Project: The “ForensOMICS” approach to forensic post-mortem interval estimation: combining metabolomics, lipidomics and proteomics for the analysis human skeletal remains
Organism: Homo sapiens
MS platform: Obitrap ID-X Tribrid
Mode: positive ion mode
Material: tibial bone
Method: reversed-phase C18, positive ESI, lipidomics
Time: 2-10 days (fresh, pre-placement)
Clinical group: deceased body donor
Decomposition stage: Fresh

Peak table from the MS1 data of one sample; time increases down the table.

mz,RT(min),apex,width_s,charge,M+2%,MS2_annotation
820.6681,8.81,1.4e7,5,1,-,
754.6201,8.81,1.0e7,6,1,-,
925.7905,8.81,9.8e6,21,-,-,
855.7449,8.84,4.3e6,7,1,-,
738.6263,8.90,1.0e7,10,1,-,
764.6418,8.93,1.4e7,14,1,-,
822.6827,8.95,1.4e7,15,1,-,
851.7171,8.95,4.6e6,19,-,-,
820.6679,8.97,1.1e7,6,1,-,
781.6398,8.97,4.6e6,6,-,-,
813.6862,8.97,1.2e8,5,1,15,
918.7409,8.97,1.6e7,10,1,-,
848.6984,8.97,1.4e7,11,1,-,
850.7129,8.97,8.2e6,20,-,-,
944.7564,8.99,1.5e7,11,1,-,
846.6833,8.99,8.9e6,5,1,-,
877.7333,8.99,5.9e6,19,-,-,
787.6711,9.02,8.2e7,6,1,14,
770.6513,9.03,1.1e7,5,1,18,
818.6883,9.03,3.7e6,17,1,-,
756.6369,9.04,1.5e7,5,1,14,
876.7296,9.04,9.7e6,20,-,-,
791.6607,9.04,5.2e6,12,-,-,
768.6369,9.05,1.7e7,5,1,-,
740.6417,9.06,4.1e6,5,1,-,
794.6521,9.08,1.7e7,5,1,-,C47H84O8 [M+NH4]+
782.6525,9.09,9.8e7,5,1,-,
874.7149,9.09,7.3e6,20,1,-,
940.7820,9.10,1.7e7,18,1,-,
902.7458,9.10,8.6e6,24,1,-,
898.7707,9.13,7.9e6,7,1,16,
924.7875,9.16,5.9e7,7,1,20,
612.5580,9.16,1.2e7,5,1,9,
757.6405,9.16,6.4e6,5,-,-,
929.7475,9.16,5.9e6,7,-,-,
754.6577,9.18,2.0e7,6,1,9,C45H88NO7+
784.6603,9.18,1.6e7,6,1,-,
638.5739,9.20,3.5e7,6,1,10,DG 36:2; C39H72O5 [M+NH4]+
787.6078,9.20,6.3e6,5,1,18,
603.5364,9.20,4.9e6,6,1,13,C39H71O4+
808.6683,9.20,8.4e7,11,1,28,
780.6733,9.20,1.9e7,6,1,-,C47H90NO7+
840.6938,9.20,5.1e6,7,1,35,
836.6991,9.21,1.2e7,12,1,-,
813.6231,9.21,3.8e6,5,1,19,
968.8105,9.25,7.6e6,17,1,-,
776.6423,9.25,4.4e6,4,1,-,
868.7241,9.25,4.4e6,16,-,-,
938.7665,9.28,1.8e7,24,1,-,
952.8142,9.28,1.5e7,15,1,-,
972.7867,9.28,6.5e6,32,1,-,
830.6889,9.28,4.4e6,10,1,-,
802.6574,9.28,4.1e6,5,1,-,
978.8334,9.31,6.0e6,16,1,-,
955.7613,9.31,4.5e6,16,1,-,
950.8030,9.32,4.7e7,15,1,-,
900.7304,9.32,4.4e6,23,1,-,
965.7861,9.32,1.1e7,25,-,-,
594.5837,9.32,3.9e6,5,1,10,
801.6864,9.35,1.9e7,5,1,12,
646.6151,9.35,6.3e6,5,1,15,Cer 42:3;O2; C42H79NO3 [M+H]+
824.6987,9.38,1.3e7,10,1,-,
752.6419,9.38,4.9e6,13,-,-,
620.5992,9.38,4.3e6,4,1,12,
926.7457,9.38,3.9e6,18,-,-,
778.6572,9.41,6.6e6,12,1,-,
980.8139,9.44,7.8e6,14,1,-,
806.6873,9.44,5.2e6,14,1,-,
850.7141,9.45,3.5e7,12,1,-,
766.6573,9.45,3.4e7,9,1,16,
804.6727,9.45,7.6e6,9,1,-,C49H90NO7+
954.7957,9.45,5.7e6,6,1,-,
878.7439,9.46,2.9e7,18,1,-,
794.6863,9.46,1.7e7,9,1,13,
820.7034,9.46,1.3e7,12,-,-,C50H94NO7+
818.6884,9.46,1.0e7,12,1,-,
846.7199,9.48,4.8e6,7,1,-,
808.7036,9.51,4.7e6,16,-,-,
792.6730,9.52,2.9e7,11,1,-,
821.7072,9.52,6.4e6,12,-,-,
876.7301,9.55,3.8e7,13,1,-,C53H98NO8+
938.8042,9.55,5.3e6,14,1,19,
904.7605,9.56,4.0e7,16,1,-,
970.7721,9.56,4.8e6,15,-,-,
834.7192,9.61,7.6e6,19,1,-,
903.7493,9.62,2.4e7,12,-,-,
815.7018,9.65,8.9e7,5,1,15,SM 42:1;O2; C47H95N2O6P [M+H]+
902.7460,9.65,3.9e7,13,-,-,C55H96O8 [M+NH4]+
784.6678,9.65,7.4e6,5,1,12,
956.7928,9.65,7.0e6,14,1,-,C59H106NO8+
968.8123,9.65,4.6e6,16,1,-,
796.6679,9.65,4.0e6,4,1,-,
930.7762,9.66,3.2e7,16,1,-,C57H104NO8+
928.7617,9.66,2.7e7,11,1,-,
964.8198,9.66,9.9e6,13,1,-,
958.8070,9.66,7.1e6,20,1,-,
990.8353,9.66,5.1e6,10,1,-,
810.6835,9.68,1.9e7,5,1,20,
926.8004,9.68,4.2e6,8,-,-,
952.8176,9.72,1.1e7,8,1,18,
860.7348,9.72,1.1e7,19,1,-,
826.7139,9.77,4.9e6,13,-,-,
890.7463,9.80,4.3e6,12,1,-,
833.7075,9.81,4.3e6,11,-,-,
640.5892,9.81,3.7e6,5,1,9,DG 36:1; C39H74O5 [M+NH4]+
832.7042,9.84,7.3e6,12,-,-,
886.7504,9.85,8.8e6,18,1,-,C55H96O7 [M+NH4]+
858.7195,9.85,8.6e6,9,1,-,
938.7649,9.85,7.1e6,11,1,-,
912.7652,9.85,5.1e6,16,1,-,
884.7354,9.85,3.8e6,16,1,-,
911.7331,9.86,5.4e6,17,1,-,
648.6308,9.88,2.7e7,5,1,10,Cer 42:2;O2; C42H81NO3 [M+H]+
630.6202,9.88,8.3e6,5,1,-,C42H80NO2+
852.7300,9.92,2.9e7,13,-,-,
622.6150,9.95,1.8e7,4,1,11,Cer 40:1;O2; C40H79NO3 [M+H]+
604.6043,9.95,6.9e6,4,1,-,C40H78NO2+
853.7332,9.95,1.7e7,15,-,-,
982.8294,9.95,1.6e7,12,1,23,
1008.8453,9.95,1.2e7,13,1,-,
878.7458,9.96,1.0e8,11,1,-,
909.7165,10.01,4.9e6,14,-,-,
794.6884,10.01,3.7e6,9,1,21,
904.7615,10.03,1.9e8,12,1,-,
836.7345,10.03,1.1e7,14,1,-,
827.7142,10.04,5.4e6,14,-,-,C53H94O6 [M+H]+
930.7772,10.07,1.4e8,11,1,-,
932.7904,10.07,8.8e7,15,1,-,C57H106NO8+
862.7504,10.07,2.9e7,16,1,-,
958.8082,10.07,2.3e7,11,1,-,
966.8348,10.07,2.3e7,12,1,24,
992.8505,10.07,2.1e7,14,1,-,
834.7196,10.07,7.4e6,21,-,-,
866.7461,10.13,3.7e6,11,-,-,
888.7662,10.17,5.0e7,14,1,-,
843.7086,10.17,5.5e6,8,1,18,
835.7231,10.17,3.7e6,25,-,-,
914.7817,10.18,3.4e7,14,1,-,C57H100O7 [M+NH4]+
892.7618,10.18,1.1e7,10,1,28,
942.8126,10.18,9.0e6,10,1,19,
869.7240,10.18,7.3e6,16,-,-,
956.7919,10.18,4.5e6,19,-,-,
920.7906,10.21,5.2e6,11,1,-,
870.7275,10.21,4.2e6,16,-,-,
636.6305,10.22,7.6e6,4,1,14,Cer 41:1;O2; C41H81NO3 [M+H]+
918.7776,10.22,7.1e6,10,1,-,
880.7613,10.33,1.0e8,10,1,22,
886.7507,10.33,2.5e7,13,1,-,C55H100NO7+
860.7352,10.33,2.1e7,13,1,-,
854.7445,10.33,1.6e7,10,-,-,
940.7957,10.33,4.8e6,13,1,-,
885.7169,10.33,3.8e6,8,-,-,
912.7660,10.40,1.2e7,12,1,-,
906.7771,10.42,2.7e8,13,1,-,
911.7321,10.42,7.0e6,14,-,-,
866.7745,10.45,6.7e6,10,1,-,
937.7478,10.47,5.9e6,13,1,-,
838.7499,10.47,5.4e6,16,1,-,
932.7927,10.48,2.5e8,10,1,-,
960.8238,10.48,3.8e7,12,1,-,
864.7659,10.48,3.3e7,10,1,-,
650.6466,10.48,2.2e7,5,1,12,Cer 42:1;O2; C42H83NO3 [M+H]+
829.7299,10.48,4.9e6,8,1,17,C53H96O6 [M+H]+
710.6322,10.48,4.0e6,7,1,14,
632.6359,10.48,7.8e6,4,1,26,C42H82NO2+
890.7820,10.52,9.3e7,14,1,-,
855.7456,10.52,1.6e7,11,1,-,C55H98O6 [M+H]+
863.7544,10.53,1.4e7,19,-,-,
894.7785,10.53,6.2e6,11,1,24,
994.8656,10.53,5.4e6,10,1,28,
862.7511,10.55,2.2e7,17,-,-,C53H100NO7+
836.7354,10.55,7.6e6,8,1,-,
736.6474,10.55,7.4e6,7,1,17,
916.7977,10.60,6.5e7,14,1,-,C57H106NO7+
944.8283,10.60,1.5e7,13,1,-,
920.7936,10.62,6.5e6,10,1,-,
871.7401,10.62,1.2e7,12,1,21,
897.7550,10.62,7.3e6,18,-,-,
762.6626,10.62,4.5e6,9,-,-,TG 44:3; C47H84O6 [M+NH4]+
898.7588,10.66,4.6e6,17,-,-,
908.7927,10.72,1.3e8,11,1,23,
936.8196,10.72,4.6e7,14,1,16,
883.7795,10.72,1.3e7,11,1,-,
913.7481,10.73,5.1e6,13,-,-,
888.7668,10.79,4.0e7,18,1,-,C55H98O7 [M+NH4]+
914.7821,10.80,3.2e7,12,1,-,
942.8130,10.80,1.2e7,14,-,-,
934.8082,10.82,1.1e8,12,1,-,C57H104O8 [M+NH4]+
962.8390,10.82,2.5e7,15,1,-,
943.8163,10.82,8.4e6,14,-,-,
939.7638,10.82,4.9e6,16,1,16,
961.8270,10.88,5.5e6,14,-,-,
867.7849,10.88,4.0e6,21,-,-,
918.8132,10.92,6.6e7,15,1,-,
892.7974,10.92,5.9e7,14,1,21,
946.8439,10.92,2.0e7,12,1,18,
866.7813,10.92,7.8e6,16,-,-,
857.7609,10.92,6.6e6,7,1,19,
738.6630,11.00,1.8e7,6,1,17,
868.7618,11.00,4.4e6,5,1,22,
764.6785,11.01,2.7e7,7,1,-,
882.7202,11.01,3.7e6,7,1,-,
838.7511,11.03,4.1e6,7,1,22,
790.6942,11.06,2.4e7,9,1,-,TG 46:3; C49H88O6 [M+NH4]+
864.7670,11.06,2.2e7,7,1,-,
792.7071,11.06,1.1e7,8,1,-,
890.7827,11.07,4.1e7,16,1,-,C55H100O7 [M+NH4]+
818.7228,11.07,9.9e6,10,1,16,
816.7097,11.10,1.9e7,9,1,-,TG 48:4; C51H90O6 [M+NH4]+
936.8245,11.16,2.0e7,9,1,35,
944.8296,11.16,1.5e7,19,1,-,
842.7250,11.16,1.1e7,10,-,-,TG 50:5; C53H92O6 [M+NH4]+
964.8553,11.16,1.1e7,9,1,21,
844.7392,11.16,8.4e6,11,1,-,
910.8085,11.16,6.5e6,11,1,19,
870.7544,11.17,4.6e6,12,-,-,
843.7283,11.20,7.3e6,11,-,-,
868.7409,11.22,6.9e6,7,1,-,TG 52:6; C55H94O6 [M+NH4]+
894.7566,11.26,5.0e6,6,1,-,
948.8602,11.39,7.3e6,11,1,-,
912.7647,11.41,4.2e6,7,1,-,
795.7267,11.45,9.5e6,7,1,6,
884.7359,11.45,7.2e6,7,1,-,
740.6789,11.46,9.3e6,5,1,16,
910.7518,11.46,7.5e6,8,1,-,
766.6943,11.47,5.0e7,6,1,18,TG 44:1; C47H88O6 [M+NH4]+
794.7207,11.47,2.6e7,8,-,-,
792.7099,11.51,1.0e8,7,1,-,
892.7986,11.51,4.6e7,6,1,23,
920.8278,11.51,2.6e7,6,1,18,
946.8454,11.51,1.5e7,6,1,-,
866.7825,11.51,5.2e6,5,-,-,C53H104NO7+
823.6806,11.51,5.0e6,7,1,20,
818.7254,11.52,1.8e8,4,1,29,
846.7533,11.52,5.5e7,7,1,17,
918.8142,11.52,3.8e7,6,1,-,
844.7408,11.56,8.9e7,10,1,-,TG 50:4; C53H94O6 [M+NH4]+
872.7688,11.62,4.0e7,9,1,16,
870.7567,11.64,8.3e7,9,1,-,TG 52:5; C55H96O6 [M+NH4]+
898.7853,11.64,3.5e7,6,1,18,
896.7724,11.65,5.7e7,7,-,-,TG 54:6; C57H98O6 [M+NH4]+
897.7756,11.67,3.8e7,7,-,-,
924.8026,11.67,1.9e7,7,1,23,
780.7101,11.70,4.5e6,7,1,22,TG 45:1; C48H90O6 [M+NH4]+
806.7257,11.75,1.1e7,7,1,-,TG 47:2; C50H92O6 [M+NH4]+
832.7413,11.76,1.8e7,5,1,-,TG 49:3; C52H94O6 [M+NH4]+
886.7512,11.76,1.2e7,4,1,24,
860.7706,11.76,9.8e6,6,1,16,
912.7671,11.76,8.1e6,4,1,-,
914.7811,11.76,7.3e6,4,1,20,
940.7986,11.76,4.1e6,5,1,27,
859.7601,11.79,8.5e6,8,-,-,
886.7876,11.81,6.7e6,6,1,-,TG 53:4; C56H100O6 [M+NH4]+
858.7568,11.82,1.3e7,8,-,-,TG 51:4; C54H96O6 [M+NH4]+
818.7260,11.83,7.5e6,2,1,-,
884.7727,11.83,4.9e6,7,1,-,
950.8181,11.87,5.6e6,5,1,-,
922.7880,11.89,1.2e7,6,1,-,TG 56:7; C59H100O6 [M+NH4]+
794.7253,11.93,1.0e8,5,1,18,
822.7493,11.93,5.1e7,7,1,8,
768.7096,11.93,1.2e7,5,1,15,
850.7761,11.93,8.0e6,8,1,4,
825.6961,11.93,4.9e6,7,1,21,C51H94O6 [M+Na]+
920.8291,11.94,3.8e6,6,1,27,C57H110NO7+
870.7557,11.98,9.9e6,2,1,-,
844.7406,11.98,9.8e6,4,1,-,
819.7283,11.98,5.4e6,4,-,-,
792.7098,11.98,4.0e6,5,-,-,
820.7408,11.98,2.7e8,6,1,-,TG 48:2; C51H94O6 [M+NH4]+
846.7562,11.99,4.8e8,5,1,23,TG 50:3; C53H96O6 [M+NH4]+
875.7865,11.99,4.2e7,8,1,7,
851.7112,11.99,5.9e6,6,1,22,C53H96O6 [M+Na]+
874.7807,12.03,1.1e8,9,-,-,
872.7718,12.05,4.3e8,9,1,-,
898.7873,12.08,2.5e8,7,1,-,TG 54:5; C57H100O6 [M+NH4]+
926.8184,12.08,3.4e7,8,1,24,
877.7269,12.08,6.6e6,11,1,23,
903.7429,12.08,4.4e6,9,1,24,C57H100O6 [M+Na]+
922.7872,12.12,5.6e6,5,1,-,
834.7569,12.19,4.4e7,7,1,-,TG 49:2; C52H96O6 [M+NH4]+
808.7412,12.19,1.8e7,5,1,20,
863.7892,12.19,1.1e7,7,1,6,
860.7720,12.24,6.4e7,6,1,-,TG 51:3; C54H98O6 [M+NH4]+
888.8016,12.24,2.6e7,6,1,18,
865.7273,12.25,3.8e6,6,1,17,C54H98O6 [M+Na]+
886.7877,12.27,2.9e7,7,1,-,TG 53:4; C56H100O6 [M+NH4]+
914.8191,12.27,1.1e7,7,1,-,
950.8193,12.27,5.7e6,8,1,-,TG 58:7; C61H104O6 [M+NH4]+
924.8036,12.31,2.7e7,7,1,-,TG 56:6; C59H102O6 [M+NH4]+
926.8162,12.31,1.8e7,5,1,-,
952.8342,12.31,1.0e7,6,1,21,
898.7880,12.32,3.5e7,4,1,-,C57H100O6 [M+NH4]+
853.7269,12.42,5.6e6,7,-,-,C53H98O6 [M+Na]+
848.7716,12.42,5.1e8,6,1,20,TG 50:2; C53H98O6 [M+NH4]+
822.7563,12.42,1.7e8,5,1,18,TG 48:1; C51H96O6 [M+NH4]+
872.7713,12.42,3.2e7,2,1,-,
898.7865,12.42,1.6e7,2,1,-,C57H100O6 [M+NH4]+
847.7598,12.42,1.6e7,4,-,-,
878.8053,12.42,9.6e6,10,1,-,
796.7404,12.43,9.1e6,5,1,15,TG 46:0; C49H94O6 [M+NH4]+
880.7457,12.46,3.8e6,15,-,-,
874.7873,12.47,8.2e8,8,1,21,
900.8027,12.47,4.2e8,8,1,-,
903.8182,12.47,4.3e7,10,-,-,
902.8123,12.50,1.2e8,9,-,-,
904.8230,12.50,1.2e7,10,1,-,
879.7424,12.50,6.4e6,12,-,-,
872.7714,12.52,8.6e6,3,1,-,
846.7560,12.52,8.3e6,3,1,-,C53H100NO6+
898.7869,12.52,4.6e6,3,1,-,
928.8332,12.56,3.7e7,10,1,22,
905.7582,12.57,5.8e6,10,1,-,
848.7711,12.65,4.2e7,2,1,22,TG 50:2; C53H98O6 [M+NH4]+
872.7715,12.65,3.0e7,2,1,-,
846.7558,12.65,2.6e7,2,1,-,TG 50:3; C53H96O6 [M+NH4]+
898.7868,12.65,1.5e7,2,-,-,C57H100O6 [M+NH4]+
820.7404,12.65,1.5e7,2,1,-,C51H94O6 [M+NH4]+
822.7551,12.65,1.2e7,2,1,14,TG 48:1; C51H96O6 [M+NH4]+
862.7878,12.66,1.1e8,6,1,26,
926.8186,12.66,2.0e7,12,1,-,TG 56:5; C59H104O6 [M+NH4]+
952.8349,12.66,6.9e6,8,1,-,TG 58:6; C61H106O6 [M+NH4]+
954.8483,12.66,5.4e6,10,1,-,
836.7720,12.67,3.9e7,5,1,19,TG 49:1; C52H98O6 [M+NH4]+
890.8158,12.68,3.7e7,8,1,15,
888.8034,12.69,6.1e7,8,1,-,TG 53:3; C56H102O6 [M+NH4]+
916.8342,12.69,1.7e7,10,-,-,
867.7430,12.69,4.3e6,7,1,18,
918.8418,12.69,3.7e6,10,1,-,
917.8379,12.72,1.1e7,10,-,-,
914.8193,12.72,7.4e6,7,1,-,TG 55:4; C58H104O6 [M+NH4]+
874.7879,12.74,2.7e7,2,1,-,
848.7719,12.74,1.5e7,2,1,-,TG 50:2; C53H98O6 [M+NH4]+
872.7724,12.74,9.0e6,2,1,-,TG 52:4; C55H98O6 [M+NH4]+
846.7568,12.74,8.0e6,2,1,-,TG 50:3; C53H96O6 [M+NH4]+
898.7876,12.74,4.5e6,2,1,-,
822.7560,12.74,4.3e6,2,1,-,C51H96O6 [M+NH4]+
820.7412,12.74,4.0e6,2,1,-,
874.7880,12.80,1.4e7,2,1,-,
848.7719,12.80,7.7e6,2,1,-,TG 50:2; C53H98O6 [M+NH4]+
872.7726,12.80,4.2e6,2,1,-,TG 52:4; C55H98O6 [M+NH4]+
846.7567,12.80,3.9e6,2,1,-,TG 50:3; C53H96O6 [M+NH4]+
907.7734,12.84,5.9e6,14,-,-,C57H104O6 [M+Na]+
930.8485,12.86,3.7e7,14,1,23,
881.7578,12.86,6.9e6,12,1,19,C55H102O6 [M+Na]+
906.8374,12.87,1.3e7,10,-,-,
876.8028,12.91,7.5e8,7,1,20,TG 52:2; C55H102O6 [M+NH4]+
902.8181,12.91,5.0e8,9,1,28,TG 54:3; C57H104O6 [M+NH4]+
850.7869,12.91,1.8e8,6,1,18,
928.8332,12.91,2.1e7,8,-,-,TG 56:4; C59H106O6 [M+NH4]+
929.8362,12.94,1.3e7,8,-,-,
918.8488,13.11,1.7e7,7,1,19,
916.8349,13.11,1.4e7,4,1,-,TG 55:3; C58H106O6 [M+NH4]+
944.8658,13.11,4.6e6,7,1,23,
890.8191,13.13,4.6e7,7,1,-,TG 53:2; C56H104O6 [M+NH4]+
864.8032,13.13,2.0e7,10,1,18,TG 51:1; C54H102O6 [M+NH4]+
906.7759,13.15,6.0e7,2,1,-,
876.8014,13.15,5.5e7,2,1,-,TG 52:2; C55H102O6 [M+NH4]+
874.7867,13.15,5.4e7,3,1,-,TG 52:3; C55H100O6 [M+NH4]+
932.7921,13.15,5.3e7,2,1,-,
904.7609,13.15,4.3e7,3,1,-,
902.8177,13.15,4.0e7,3,-,-,TG 54:3; C57H104O6 [M+NH4]+
848.7708,13.15,3.3e7,3,1,-,TG 50:2; C53H98O6 [M+NH4]+
900.8023,13.15,2.9e7,3,1,-,
846.7555,13.15,2.3e7,2,1,-,TG 50:3; C53H96O6 [M+NH4]+
872.7714,13.15,2.3e7,2,1,-,
878.7446,13.15,2.1e7,3,1,-,
880.7580,13.15,2.0e7,2,1,-,
526.4326,13.15,1.8e7,2,1,-,
570.4589,13.15,1.7e7,2,1,5,
931.7801,13.15,1.7e7,2,-,-,
614.4851,13.15,1.5e7,2,1,6,
482.4067,13.15,1.4e7,2,1,-,
658.5117,13.15,1.3e7,2,1,8,
820.7401,13.15,1.1e7,3,1,-,
681.4958,13.15,1.1e7,2,1,-,
769.5488,13.15,1.1e7,2,2,-,
438.3805,13.15,1.0e7,2,1,-,
938.7654,13.15,1.0e7,3,1,-,
600.4696,13.15,1.0e7,2,1,10,
808.6671,13.15,9.8e6,3,-,-,
702.5379,13.15,9.7e6,2,1,10,
925.7918,13.15,9.6e6,4,-,-,
822.7549,13.15,9.5e6,3,1,15,
898.7854,13.15,9.4e6,3,1,-,
703.5090,13.15,9.3e6,2,1,-,
889.7687,13.15,8.8e6,3,-,-,
556.4431,13.15,8.8e6,2,1,-,
725.5228,13.15,8.6e6,2,2,-,
468.3910,13.15,8.2e6,2,1,-,
512.4170,13.15,8.2e6,2,1,15,
637.4700,13.15,8.1e6,2,2,-,
747.5355,13.15,7.9e6,2,2,-,
746.5643,13.15,7.3e6,2,1,-,
813.5742,13.15,7.1e6,2,2,-,
853.7300,13.15,6.7e6,3,1,-,
790.5901,13.15,6.3e6,2,1,-,
886.7491,13.15,6.2e6,3,-,-,
835.5875,13.15,5.9e6,2,2,-,
644.4958,13.15,5.8e6,2,1,-,
791.5611,13.15,5.6e6,2,2,-,
